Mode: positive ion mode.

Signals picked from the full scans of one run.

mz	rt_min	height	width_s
291.197	14.30	1.9e1	4
181.120	14.30	1.7e1	4
383.252	14.31	7.2e1	7
597.391	14.31	4.6e1	4
574.392	14.31	3.7e1	4
142.992	14.31	2.3e1	10
140.995	14.32	5.2e1	32
365.237	14.32	3.2e1	5
167.106	14.32	2.9e1	5
655.399	14.33	3.2e1	6
381.233	14.33	1.9e1	3
608.611	14.33	1.8e1	3
186.983	14.34	3.6e1	9
142.987	14.34	2.0e1	8
141.979	14.36	5.3e1	10
245.881	14.37	1.8e1	4
443.328	14.39	1.8e1	3
592.579	14.41	1.7e1	4
143.961	14.42	6.0e1	19
506.254	14.42	4.2e1	6
617.412	14.42	3.3e1	5
243.883	14.43	5.1e1	31
466.261	14.44	6.6e1	7
182.963	14.44	2.9e1	4
417.238	14.44	1.9e1	6
145.954	14.46	2.2e1	12
639.121	14.47	2.7e1	4
141.985	14.48	3.0e1	3
101.070	14.48	2.5e1	10
245.879	14.49	3.2e1	9
578.193	14.49	1.9e1	20
367.187	14.49	3.0e1	6
480.457	14.49	1.9e1	5
466.257	14.51	8.0e1	4
270.092	14.51	6.7e1	6
144.981	14.51	1.9e1	6
369.187	14.51	1.7e1	3
115.965	14.52	2.8e1	34
466.263	14.53	7.5e1	9
270.595	14.54	2.3e1	20
613.215	14.54	2.1e1	10
142.986	14.55	1.9e1	10
680.475	14.55	2.5e1	6
270.094	14.56	7.2e1	5
143.960	14.56	6.4e1	20
540.182	14.56	3.8e1	7
312.255	14.56	2.1e1	2
638.436	14.56	1.7e1	4
141.982	14.57	5.7e1	6
186.977	14.57	3.4e1	14
763.465	14.57	1.9e1	3
182.961	14.59	3.4e1	7
467.261	14.59	3.1e1	8
466.428	14.59	2.0e1	7
271.092	14.60	3.9e1	19
449.249	14.60	2.6e1	3
165.989	14.60	2.0e1	12
536.518	14.60	1.8e1	6
494.459	14.61	1.7e1	5
506.250	14.62	6.4e1	12
639.396	14.63	1.8e1	4
245.885	14.64	2.4e1	6
580.563	14.64	2.2e1	4
270.090	14.65	6.2e1	4
531.389	14.65	1.7e1	6
649.411	14.65	1.7e1	5
542.187	14.65	2.6e1	6
566.558	14.65	2.4e1	6
654.327	14.66	6.3e1	4
600.413	14.66	3.2e1	4
101.069	14.66	2.8e1	8
636.280	14.66	2.3e1	4
542.200	14.66	2.1e1	5
507.259	14.67	7.5e1	5
721.376	14.67	2.8e1	4
290.610	14.67	2.4e1	7
613.205	14.67	2.3e1	6
640.395	14.67	2.3e1	4
618.428	14.67	2.1e1	5
367.619	14.67	2.0e1	4
413.283	14.67	1.8e1	5
615.404	14.68	5.2e1	8
600.405	14.68	3.1e1	8
383.176	14.68	2.8e1	7
497.304	14.68	2.8e1	5
548.506	14.68	2.0e1	5
636.642	14.68	1.7e1	6
617.412	14.69	6.1e1	8
633.413	14.69	5.0e1	6
483.266	14.69	2.9e1	9
599.405	14.70	4.4e1	11
727.469	14.70	3.2e1	8
508.268	14.70	3.0e1	5
641.111	14.70	2.1e1	3
726.476	14.71	5.4e1	9
550.524	14.71	1.9e1	2
243.884	14.71	5.4e1	18
615.392	14.71	4.6e1	8
530.380	14.71	3.7e1	5
552.553	14.71	2.0e1	5
142.991	14.72	2.5e1	13
494.464	14.72	2.0e1	5
304.969	14.72	1.9e1	5
449.262	14.73	4.9e1	4
482.467	14.73	2.5e1	7
592.578	14.73	2.3e1	5
496.488	14.73	1.8e1	9
606.607	14.73	1.7e1	6
484.467	14.73	1.7e1	4
508.258	14.74	3.1e1	5
685.126	14.74	2.2e1	5
520.486	14.74	2.2e1	4
634.616	14.74	2.0e1	8
743.418	14.74	1.9e1	6
485.287	14.75	3.5e1	5
580.579	14.75	2.2e1	5
468.446	14.75	1.9e1	7
483.271	14.76	3.4e1	4
965.523	14.76	2.3e1	7
674.430	14.76	2.1e1	5
537.198	14.76	1.9e1	5
467.269	14.76	5.6e1	8
245.879	14.76	2.4e1	4
691.449	14.76	2.4e1	3
524.506	14.76	1.8e1	3
291.608	14.76	1.8e1	11
617.420	14.77	3.6e1	4
639.130	14.77	2.6e1	7
290.604	14.77	2.5e1	11
540.533	14.77	2.2e1	5
529.381	14.78	5.9e1	6
312.255	14.78	2.8e1	7
582.592	14.78	2.0e1	5
384.182	14.78	2.0e1	8
480.454	14.78	1.8e1	5
482.476	14.78	1.7e1	3
302.972	14.79	4.6e1	10
691.438	14.79	3.1e1	5
967.539	14.79	2.0e1	11
484.486	14.79	1.8e1	3
498.501	14.79	1.7e1	5
314.273	14.80	4.6e1	8
566.558	14.80	2.7e1	12
874.511	14.80	1.7e1	4
616.586	14.80	1.6e1	5
314.278	14.81	4.4e1	11
186.982	14.81	4.4e1	9
270.592	14.81	2.2e1	6
101.072	14.82	2.8e1	8
618.593	14.82	2.5e1	11
494.471	14.82	2.2e1	5
622.621	14.82	2.2e1	3
165.994	14.82	1.9e1	8
599.399	14.82	3.3e1	4
182.963	14.82	3.3e1	8
987.502	14.82	2.9e1	6
767.439	14.82	2.3e1	8
142.987	14.82	2.2e1	3
509.401	14.82	2.0e1	4
467.264	14.83	5.0e1	3
540.188	14.83	4.6e1	7
578.561	14.83	2.5e1	18
527.237	14.83	2.3e1	5
540.541	14.83	2.0e1	6
685.116	14.83	2.0e1	3
676.671	14.83	1.8e1	7
504.452	14.83	1.8e1	5
542.195	14.84	3.3e1	9
498.493	14.84	1.7e1	6
223.991	14.86	2.3e1	12
594.588	14.86	2.1e1	5
588.542	14.86	2.0e1	2
578.189	14.86	1.8e1	5
114.014	14.86	1.7e1	14
639.114	14.87	3.6e1	4
552.541	14.87	2.5e1	3
290.609	14.87	2.5e1	8
182.960	14.87	3.0e1	4
967.562	14.88	2.1e1	6
483.262	14.89	3.2e1	7
522.494	14.89	2.5e1	7
634.608	14.89	2.4e1	3
562.537	14.89	2.3e1	5
522.502	14.90	3.2e1	6
568.574	14.90	2.7e1	9
506.459	14.90	2.6e1	3
989.529	14.90	2.0e1	5
433.233	14.90	2.0e1	7
532.476	14.90	2.0e1	6
302.976	14.91	4.7e1	12
715.188	14.91	2.0e1	7
270.593	14.91	1.8e1	7
485.287	14.92	3.9e1	17
639.127	14.92	3.9e1	10
641.114	14.92	2.9e1	4
543.191	14.93	3.8e1	14
648.644	14.93	2.9e1	11
527.236	14.93	2.9e1	4
524.515	14.93	2.7e1	5
223.986	14.93	2.6e1	9
546.495	14.93	2.5e1	5
674.651	14.93	1.8e1	6
241.880	14.93	1.7e1	4
286.910	14.93	1.6e1	10
540.185	14.93	4.3e1	3
496.478	14.93	2.7e1	10
165.992	14.93	2.4e1	4
619.592	14.93	1.7e1	4
140.993	14.94	6.2e1	10
467.271	14.94	5.1e1	6
508.483	14.94	4.1e1	12
485.287	14.94	3.9e1	17
534.499	14.94	3.4e1	12
510.493	14.94	2.8e1	7
580.206	14.94	2.4e1	4
586.526	14.94	2.1e1	6
537.177	14.94	2.0e1	5
577.544	14.94	1.7e1	10
622.621	14.95	3.1e1	8
145.954	14.95	3.0e1	5
494.454	14.95	2.9e1	5
620.619	14.95	2.6e1	6
526.526	14.95	2.1e1	5
142.990	14.96	3.2e1	6
482.470	14.96	2.4e1	10
676.663	14.96	2.1e1	3
691.454	14.96	2.0e1	6
544.198	14.96	1.7e1	7
449.248	14.97	4.7e1	5
429.257	14.97	3.0e1	5
165.989	14.97	2.8e1	3
767.456	14.97	2.6e1	6
967.540	14.97	2.2e1	4
616.406	14.98	4.5e1	21
245.879	14.98	4.5e1	11
615.405	14.98	4.2e1	6
790.517	14.98	4.1e1	7
101.009	14.98	2.2e1	4
338.170	14.98	7.1e1	5
599.409	14.98	6.7e1	5
263.235	14.98	6.2e1	5
186.982	14.98	4.6e1	3
615.398	14.98	3.9e1	14
560.516	14.98	2.4e1	11
480.447	14.98	2.3e1	14
602.554	14.98	2.2e1	5
830.505	14.98	2.0e1	4
616.565	14.98	2.0e1	7
658.614	14.98	1.8e1	9
376.311	14.99	7.4e1	7
271.087	14.99	3.2e1	4
520.480	14.99	2.8e1	10
504.450	14.99	2.1e1	3
241.888	14.99	1.7e1	4
376.319	15.00	5.8e1	5
639.398	15.00	5.7e1	4
449.263	15.00	3.3e1	6
341.157	15.00	3.1e1	5
748.475	15.00	2.6e1	5
245.225	15.00	1.9e1	4
607.597	15.00	1.9e1	6
647.441	15.00	1.8e1	5
270.085	15.01	5.4e1	4
467.271	15.01	4.1e1	11
829.501	15.01	3.9e1	8
639.389	15.01	3.9e1	7
536.508	15.01	3.3e1	10
580.576	15.01	3.3e1	4
510.501	15.01	3.3e1	3
223.990	15.01	3.2e1	6
600.401	15.01	2.7e1	7
655.387	15.01	2.2e1	2
507.453	15.01	2.1e1	2
509.273	15.01	1.9e1	10
495.465	15.01	1.8e1	4
282.278	15.02	5.9e1	11
314.274	15.02	4.5e1	6
538.534	15.02	3.8e1	17
527.230	15.02	3.2e1	10
529.250	15.02	2.9e1	12
468.449	15.02	1.8e1	7
542.203	15.03	3.7e1	26
536.517	15.03	3.4e1	7
578.565	15.03	3.1e1	5
508.475	15.03	2.9e1	4
650.654	15.03	2.2e1	7
244.883	15.03	2.1e1	4
565.549	15.03	1.8e1	7
498.503	15.03	1.7e1	4
566.551	15.04	3.5e1	5
664.677	15.04	1.9e1	8
592.578	15.04	4.5e1	4
620.608	15.04	3.5e1	9
518.468	15.04	2.0e1	8
633.590	15.04	1.8e1	4
581.583	15.04	1.7e1	9
599.406	15.05	4.5e1	5
449.255	15.05	3.2e1	12
241.884	15.05	2.2e1	5
286.903	15.05	2.1e1	8
558.488	15.05	2.0e1	4
182.960	15.06	4.9e1	7
604.571	15.06	3.1e1	8
602.563	15.06	2.7e1	9
551.516	15.06	1.9e1	6
737.486	15.06	1.8e1	4
539.189	15.07	6.5e1	8
534.496	15.07	3.6e1	10
608.601	15.07	3.5e1	11
566.568	15.07	3.3e1	8
512.514	15.07	3.2e1	4
562.525	15.07	2.9e1	7
636.639	15.07	2.6e1	6
616.577	15.07	2.3e1	7
686.661	15.07	1.9e1	3
574.534	15.08	3.0e1	5
554.417	15.08	2.8e1	5
606.579	15.09	3.3e1	4
620.594	15.09	3.3e1	6
634.616	15.09	3.2e1	11
622.610	15.09	2.8e1	7
549.522	15.09	2.2e1	11
256.917	15.09	1.8e1	6
660.632	15.09	2.9e1	17
975.547	15.09	2.3e1	9
555.572	15.09	1.7e1	9
543.194	15.10	4.5e1	15
520.475	15.10	3.3e1	6
624.634	15.10	3.1e1	4
239.239	15.10	2.1e1	7
631.599	15.10	1.8e1	4
684.134	15.10	1.8e1	3
308.289	15.11	5.7e1	4
100.958	15.11	2.8e1	26
167.985	15.11	2.3e1	17
311.260	15.11	2.3e1	4
610.616	15.11	2.3e1	4
567.559	15.11	2.3e1	3
641.127	15.11	2.2e1	3
674.636	15.11	2.0e1	4
492.451	15.11	1.9e1	7
565.533	15.11	1.9e1	3
559.384	15.12	4.2e1	3
578.555	15.12	3.8e1	7
568.583	15.12	2.9e1	16
621.606	15.12	1.8e1	5
991.511	15.12	1.8e1	3
564.538	15.13	4.7e1	17
580.575	15.13	3.7e1	4
496.476	15.13	3.3e1	9
618.580	15.13	3.3e1	6
664.664	15.13	3.0e1	8
560.507	15.13	2.7e1	7
539.527	15.13	2.4e1	4
509.483	15.13	1.8e1	7
637.633	15.13	1.7e1	7
314.275	15.14	3.9e1	6
622.621	15.14	3.4e1	3
526.532	15.14	3.0e1	8
256.915	15.14	2.6e1	4
110.017	15.14	2.2e1	20
142.989	15.15	4.7e1	41
602.555	15.15	3.3e1	4
639.136	15.15	2.1e1	5
494.805	15.15	2.1e1	13
647.629	15.15	2.0e1	6
670.606	15.15	1.8e1	3
562.532	15.15	4.5e1	4
524.509	15.15	4.5e1	3
453.779	15.15	3.4e1	5
553.552	15.15	2.3e1	12
413.269	15.15	2.1e1	6
145.956	15.16	4.9e1	11
678.463	15.16	4.7e1	5
117.961	15.16	3.1e1	24
561.509	15.16	1.7e1	5
223.987	15.17	4.3e1	7
590.561	15.17	3.1e1	2
560.515	15.17	3.0e1	11
650.637	15.17	2.4e1	6
672.639	15.17	2.2e1	6
617.415	15.18	5.1e1	6
508.488	15.18	4.0e1	4
636.411	15.18	3.8e1	4
574.525	15.18	3.5e1	6
565.550	15.18	1.9e1	3
601.421	15.18	1.7e1	7
515.351	15.19	6.7e1	8
616.418	15.19	4.4e1	4
592.570	15.19	4.4e1	5
534.504	15.19	4.1e1	3
543.199	15.19	4.1e1	6
101.008	15.19	3.8e1	26
381.215	15.19	2.9e1	5
539.543	15.19	2.6e1	5
506.247	15.19	2.3e1	6
510.395	15.19	2.3e1	6
570.586	15.19	1.9e1	6
100.010	15.20	5.9e1	39
616.401	15.20	4.2e1	5
